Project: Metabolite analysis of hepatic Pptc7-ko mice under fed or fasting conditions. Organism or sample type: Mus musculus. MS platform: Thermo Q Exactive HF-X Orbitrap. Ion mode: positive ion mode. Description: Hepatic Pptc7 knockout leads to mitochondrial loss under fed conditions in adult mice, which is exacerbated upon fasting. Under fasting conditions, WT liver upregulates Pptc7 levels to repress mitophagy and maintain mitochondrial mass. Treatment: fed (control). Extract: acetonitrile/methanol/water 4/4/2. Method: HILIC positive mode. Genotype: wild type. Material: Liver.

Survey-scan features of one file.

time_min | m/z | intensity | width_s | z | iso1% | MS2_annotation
0.59 | 533.3256 | 1.1e7 | 3 | - | - |
0.59 | 498.2886 | 9.0e6 | 2 | 1 | 25 |
0.59 | 740.5223 | 8.6e6 | 7 | 1 | 43 | C41H75NO8P+
0.59 | 462.2670 | 7.7e6 | 3 | - | - |
0.59 | 516.2995 | 5.3e6 | 3 | 1 | 28 |
0.59 | 792.5524 | 5.1e6 | 8 | 1 | 49 |
0.59 | 300.2016 | 4.2e6 | 5 | 1 | 15 |
0.59 | 344.2277 | 3.4e6 | 4 | - | - |
0.60 | 256.1753 | 5.2e6 | 5 | 1 | 10 |
0.61 | 239.1488 | 1.7e7 | 5 | 1 | 11 | C10H23O6+
0.61 | 716.5223 | 4.1e6 | 4 | 1 | 42 |
0.61 | 279.2042 | 3.8e6 | 6 | - | - |
0.62 | 321.1307 | 1.3e7 | 5 | 1 | 19 |
0.62 | 768.5538 | 9.1e6 | 8 | 1 | 48 |
0.62 | 538.2812 | 4.9e6 | 4 | 1 | 33 |
0.62 | 791.5408 | 3.5e6 | 13 | - | - |
0.63 | 261.1308 | 2.3e7 | 4 | 1 | 10 |
0.63 | 305.1569 | 5.1e6 | 4 | 1 | 17 |
0.63 | 210.0794 | 4.5e6 | 8 | 1 | 9 | C7H16NO4S+
0.63 | 304.2996 | 3.4e6 | 9 | 1 | 25 |
0.64 | 437.1933 | 3.6e7 | 5 | 1 | 28 |
0.64 | 290.2688 | 5.5e6 | 4 | 1 | 19 |
0.64 | 473.2645 | 5.0e6 | 5 | 1 | 29 |
0.65 | 232.0613 | 8.0e6 | 4 | 1 | 10 |
0.65 | 790.5372 | 7.0e6 | 13 | - | - |
0.65 | 294.0227 | 4.3e6 | 4 | - | - |
0.65 | 569.2299 | 3.5e6 | 8 | 1 | 31 |
0.66 | 104.9927 | 7.5e6 | 5 | - | - |
0.66 | 173.0784 | 5.6e6 | 4 | 1 | 7 |
0.66 | 105.0427 | 7.1e6 | 59 | 1 | 6 |
0.69 | 537.2596 | 1.9e7 | 9 | 1 | 32 |
0.69 | 460.2691 | 4.0e6 | 7 | 1 | 28 | C26H38NO6+
0.70 | 123.1440 | 3.7e6 | 4 | - | - |
0.74 | 298.0967 | 5.2e6 | 13 | - | - | 5'-methylthioadenosine, C11H15N5O3S [M+H]+
0.78 | 294.0227 | 4.3e6 | 4 | 1 | 10 |
0.82 | 685.4354 | 3.5e6 | 19 | 1 | 47 |
0.85 | 217.1046 | 2.0e7 | 4 | 1 | 8 |
0.85 | 316.2117 | 1.6e7 | 3 | 1 | 18 | C16H30NO5+
0.85 | 195.1227 | 1.2e7 | 4 | 1 | 8 |
0.87 | 173.0784 | 5.0e6 | 7 | - | - |
0.88 | 261.1307 | 2.9e7 | 4 | 1 | 11 |
0.88 | 239.1488 | 2.5e7 | 4 | 1 | 12 | C10H23O6+
0.88 | 256.1753 | 7.7e6 | 4 | 1 | 11 | C10H22O6 [M+NH4]+
0.89 | 123.0556 | 7.3e8 | 16 | 1 | 7 |
0.89 | 164.0818 | 6.7e6 | 17 | 1 | 9 | C8H10N3O+
0.89 | 124.0525 | 5.4e6 | 17 | 1 | 7 |
0.90 | 785.5013 | 8.0e6 | 15 | - | - |
0.90 | 786.5043 | 6.7e6 | 20 | - | - |
0.90 | 143.0815 | 6.3e6 | 4 | 1 | 6 | C6H11N2O2+
0.92 | 300.2014 | 7.2e6 | 3 | 1 | 12 | C12H26O7 [M+NH4]+
0.92 | 365.1568 | 6.9e6 | 4 | 1 | 18 |
0.92 | 283.1749 | 5.1e6 | 3 | 1 | 13 |
0.92 | 305.1568 | 5.0e6 | 3 | 1 | 16 |
0.94 | 79.0218 | 5.5e6 | 6 | - | - |
0.95 | 573.3798 | 2.2e7 | 8 | 1 | 41 |
0.95 | 860.5738 | 1.8e7 | 9 | 1 | 62 |
0.95 | 612.3317 | 1.1e7 | 7 | 1 | 42 |
0.95 | 210.0793 | 6.2e6 | 4 | 1 | 9 | C7H16NO4S+
0.95 | 407.1996 | 3.8e6 | 3 | 1 | 20 |
0.96 | 198.1278 | 6.6e8 | 6 | 1 | 15 | C14H16N+
0.96 | 91.0547 | 4.7e7 | 6 | 1 | 8 |
0.96 | 321.1306 | 2.9e7 | 3 | 1 | 16 |
0.96 | 132.0808 | 8.8e6 | 6 | 1 | 12 |
0.96 | 181.1012 | 8.6e6 | 6 | 1 | 15 | C14H13+
0.96 | 619.2723 | 5.0e6 | 3 | 1 | 31 |
0.97 | 106.0655 | 6.7e6 | 6 | 1 | 8 |
1.07 | 153.0658 | 1.3e7 | 7 | 1 | 7 | C7H9N2O2+
1.09 | 298.0967 | 1.6e7 | 5 | 1 | 11 | 5'-methylthioadenosine, C11H15N5O3S [M+H]+
1.11 | 156.1383 | 5.8e6 | 5 | 1 | 10 |
1.12 | 247.1152 | 3.6e6 | 8 | 1 | 9 |
1.15 | 104.9927 | 4.2e6 | 14 | - | - |
1.15 | 124.0871 | 3.8e6 | 15 | - | - | C6H10N3+
1.18 | 203.0890 | 4.9e7 | 10 | 1 | 8 |
1.18 | 250.0934 | 2.6e7 | 10 | 1 | 11 |
1.18 | 222.1158 | 1.1e7 | 10 | 1 | 9 | C9H20NO3S+
1.19 | 181.1070 | 7.7e6 | 10 | 1 | 8 | C7H17O5+
1.28 | 144.9822 | 9.5e6 | 54 | - | - |
1.29 | 146.9803 | 4.3e6 | 54 | 1 | 5 |
1.41 | 316.3209 | 2.1e7 | 19 | 1 | 20 | C19H42NO2+
1.42 | 111.0556 | 6.5e6 | 33 | - | - |
1.50 | 288.2896 | 5.7e7 | 18 | 1 | 18 |
1.64 | 663.4536 | 2.1e7 | 61 | 1 | 45 |
1.76 | 148.0968 | 2.0e7 | 11 | 1 | 7 | C6H14NO3+
1.76 | 130.0863 | 1.4e7 | 13 | 1 | 7 | C6H12NO2+
1.78 | 182.0845 | 1.3e7 | 10 | 1 | 6 | C6H16NO3S+
1.86 | 83.0610 | 3.7e6 | 139 | - | - |
1.94 | 134.0812 | 1.1e7 | 10 | 1 | 5 | C5H12NO3+
1.96 | 192.1594 | 6.1e6 | 11 | 1 | 10 | Triisopropanolamine, C9H21NO3 [M+H]+
1.98 | 370.2949 | 6.8e6 | 9 | - | - | Methyl 1,2,2,6,6-pentamethyl-4-piperidinyl sebacate, C21H39NO4 [M+H]+
1.98 | 212.0586 | 3.6e6 | 11 | - | - | C6H14NO5S+
2.01 | 476.3005 | 6.4e6 | 9 | 1 | 30 | C27H42NO6+
2.01 | 147.0764 | 5.4e6 | 8 | 1 | 6 |
2.03 | 136.0618 | 4.3e7 | 20 | 1 | 6 | C5H6N5+
2.06 | 798.5077 | 3.6e6 | 20 | - | - |
2.07 | 233.0995 | 5.7e6 | 17 | 1 | 9 |
2.12 | 243.1829 | 1.2e7 | 5 | 2 | 28 |
2.12 | 356.3520 | 4.2e6 | 9 | 1 | 22 | C22H46NO2+
2.18 | 114.0665 | 4.2e6 | 70 | - | - |
2.23 | 330.3364 | 7.6e6 | 10 | 1 | 20 | C20H44NO2+
2.28 | 102.0666 | 6.3e6 | 15 | 1 | 4 |
2.29 | 685.4355 | 3.5e6 | 72 | - | - |
2.35 | 303.3085 | 7.2e6 | 11 | 1 | 9 |
2.38 | 302.3051 | 3.7e7 | 11 | - | - | C18H40NO2+
2.42 | 370.2950 | 1.1e7 | 9 | 1 | 22 | Methyl 1,2,2,6,6-pentamethyl-4-piperidinyl sebacate, C21H39NO4 [M+H]+
2.42 | 930.5501 | 4.1e6 | 39 | - | - |
2.44 | 210.0794 | 6.2e6 | 16 | 1 | 8 |
2.44 | 139.0423 | 4.8e6 | 21 | 1 | 5 | C4H11O3S+
2.46 | 477.1762 | 7.0e6 | 12 | - | - |
2.48 | 346.3314 | 5.7e6 | 11 | 1 | 23 |
2.52 | 268.1040 | 1.9e8 | 24 | 1 | 11 | C10H14N5O4+
2.56 | 274.2740 | 2.9e8 | 14 | 1 | 18 |
2.67 | 318.3002 | 3.7e7 | 13 | 1 | 20 |
2.71 | 356.3521 | 3.7e6 | 12 | 1 | 25 | C22H46NO2+
2.81 | 246.2428 | 6.4e7 | 19 | 1 | 15 | C14H32NO2+
2.85 | 330.3365 | 8.2e6 | 11 | 1 | 21 | C20H44NO2+
2.92 | 290.2687 | 7.9e6 | 50 | - | - | C16H36NO3+
2.92 | 316.3209 | 6.7e6 | 10 | 1 | 21 | C19H42NO2+
2.99 | 302.3053 | 6.7e7 | 11 | 1 | 20 | C18H40NO2+
3.08 | 288.2895 | 2.4e7 | 11 | 1 | 18 |
3.12 | 212.1182 | 1.3e7 | 15 | 1 | 14 |
3.12 | 346.3314 | 9.2e6 | 11 | 1 | 21 |
3.18 | 274.2741 | 6.4e8 | 12 | 1 | 18 |
3.18 | 272.2583 | 3.6e6 | 12 | 1 | 15 | C16H34NO2+
3.21 | 137.0458 | 3.6e7 | 25 | 1 | 6 |
3.21 | 159.0277 | 5.4e6 | 25 | 1 | 6 |
3.33 | 318.3002 | 8.8e7 | 11 | 1 | 19 |
3.42 | 246.2429 | 2.1e8 | 13 | 1 | 15 | C14H32NO2+
3.56 | 114.0666 | 6.0e7 | 23 | 1 | 5 | C4H8N3O+
3.57 | 290.2688 | 2.0e7 | 12 | 1 | 17 | C16H36NO3+
3.58 | 776.5125 | 3.9e6 | 14 | 1 | 51 |
3.71 | 124.0871 | 3.9e6 | 227 | - | - | C6H10N3+
3.78 | 218.2115 | 1.5e8 | 13 | 1 | 13 |
3.78 | 130.1592 | 1.6e7 | 42 | 1 | 9 |
3.94 | 212.1183 | 2.8e8 | 14 | 1 | 15 |
3.94 | 262.2376 | 9.3e6 | 16 | - | - |
3.94 | 874.5644 | 8.7e6 | 13 | 1 | 59 |
3.94 | 288.2532 | 5.2e6 | 29 | - | - | Lauryl diethanolamide, C16H33NO3 [M+H]+
3.99 | 232.1188 | 1.1e7 | 9 | 1 | 11 |
4.20 | 174.1853 | 1.2e7 | 14 | - | - | C10H24NO+
4.20 | 230.2479 | 5.3e6 | 92 | 1 | 16 |
4.59 | 130.1592 | 3.9e8 | 14 | 1 | 9 | C8H20N+
4.61 | 792.6051 | 1.3e7 | 14 | 1 | 57 |
4.66 | 216.1416 | 4.2e6 | 11 | 1 | 10 | C11H22NOS+
4.76 | 302.3051 | 3.5e6 | 12 | 1 | 20 | C18H40NO2+
4.79 | 290.2687 | 3.4e6 | 46 | 1 | 17 | C16H36NO3+
4.86 | 112.0508 | 3.5e6 | 23 | 1 | 4 | C4H5N3O [M+H]+
4.89 | 254.1055 | 1.8e7 | 23 | 1 | 9 |
4.89 | 276.0875 | 5.9e6 | 23 | 1 | 11 |
4.90 | 174.1488 | 3.7e6 | 25 | 1 | 10 | C9H20NO2+
4.94 | 274.2739 | 2.9e7 | 15 | 1 | 18 |
5.04 | 329.2796 | 2.3e7 | 13 | 1 | 20 |
5.05 | 258.2790 | 6.9e6 | 13 | - | - |
5.20 | 246.2427 | 7.8e6 | 15 | 1 | 16 | C14H32NO2+
5.29 | 230.2479 | 6.4e7 | 13 | 1 | 15 |
5.29 | 892.6940 | 4.5e6 | 12 | 1 | 62 |
5.45 | 210.1335 | 3.8e6 | 26 | 1 | 10 |
5.61 | 202.2165 | 1.8e7 | 15 | 1 | 13 |
5.77 | 218.2114 | 3.8e7 | 18 | 1 | 13 | C12H28NO2+
5.77 | 112.0509 | 4.0e6 | 29 | - | - | C4H6N3O+
5.90 | 289.2484 | 3.0e7 | 16 | - | - |
5.94 | 200.1645 | 4.7e6 | 15 | 1 | 12 |
5.96 | 290.2518 | 4.9e6 | 17 | 1 | 9 |
6.04 | 170.0481 | 4.2e6 | 16 | 1 | 5 | C4H12NO4S+
6.18 | 174.1852 | 9.2e6 | 16 | 1 | 11 |
6.19 | 83.0610 | 3.8e6 | 231 | - | - |
6.24 | 346.3313 | 3.6e6 | 15 | 1 | 23 | C20H44NO3+
6.44 | 244.2270 | 3.5e6 | 25 | - | - | C14H30NO2+
6.46 | 202.1801 | 1.1e8 | 27 | 1 | 12 |
6.46 | 790.5371 | 8.5e6 | 21 | 1 | 51 |
6.46 | 792.5525 | 6.2e6 | 14 | 1 | 47 |
6.46 | 767.5402 | 3.6e6 | 18 | - | - |
6.50 | 261.1629 | 4.5e6 | 15 | 1 | 13 | C12H25N2O2S+
6.55 | 172.0789 | 7.5e6 | 12 | 1 | 9 | C8H14NOS+
6.56 | 318.3000 | 3.3e7 | 12 | 1 | 19 |
6.56 | 768.5532 | 1.6e7 | 16 | 1 | 47 |
6.56 | 766.5350 | 9.5e6 | 18 | - | - |
6.60 | 764.5221 | 3.8e7 | 15 | 1 | 48 | PE 38:6, C43H74NO8P [M+H]+
6.60 | 786.5039 | 5.9e6 | 16 | 1 | 47 |
6.61 | 162.1488 | 4.5e6 | 20 | 1 | 9 |
6.65 | 740.5221 | 1.4e7 | 11 | 1 | 46 | PE 36:4, C41H74NO8P [M+H]+
6.65 | 762.5051 | 3.7e6 | 16 | 1 | 47 | C41H74NNaO8P+
6.77 | 290.2687 | 9.5e6 | 9 | 1 | 18 |
6.77 | 742.5371 | 5.9e6 | 10 | 1 | 45 | C41H77NO8P+
6.81 | 744.5530 | 5.1e6 | 9 | 1 | 46 |
6.85 | 104.9927 | 5.8e6 | 39 | - | - |
6.86 | 716.5222 | 1.2e7 | 7 | 1 | 41 | PE 34:2, C39H74NO8P [M+H]+
6.86 | 138.1277 | 5.8e6 | 102 | - | - | C9H16N+
6.86 | 304.2996 | 3.7e6 | 25 | - | - | C21H38N+
6.88 | 115.1232 | 4.3e6 | 18 | 1 | 8 | C6H15N2+
6.93 | 285.2170 | 3.2e7 | 10 | 1 | 16 |
6.93 | 261.1630 | 4.6e6 | 12 | 1 | 13 | C12H25N2O2S+
6.94 | 302.1960 | 9.5e6 | 18 | 1 | 17 |
6.94 | 356.2792 | 4.1e6 | 15 | 1 | 22 | C20H38NO4+
6.99 | 137.0458 | 1.0e7 | 8 | 1 | 6 |
6.99 | 262.2374 | 3.4e6 | 9 | 1 | 17 |
7.00 | 246.2426 | 6.4e6 | 8 | 1 | 17 | C14H32NO2+
7.01 | 204.0874 | 3.6e7 | 14 | 1 | 9 | C9H18NS2+
7.02 | 132.0477 | 4.7e6 | 4 | - | - |
7.03 | 833.5873 | 2.1e7 | 7 | - | - |
7.03 | 627.5342 | 1.1e7 | 5 | 1 | 47 |
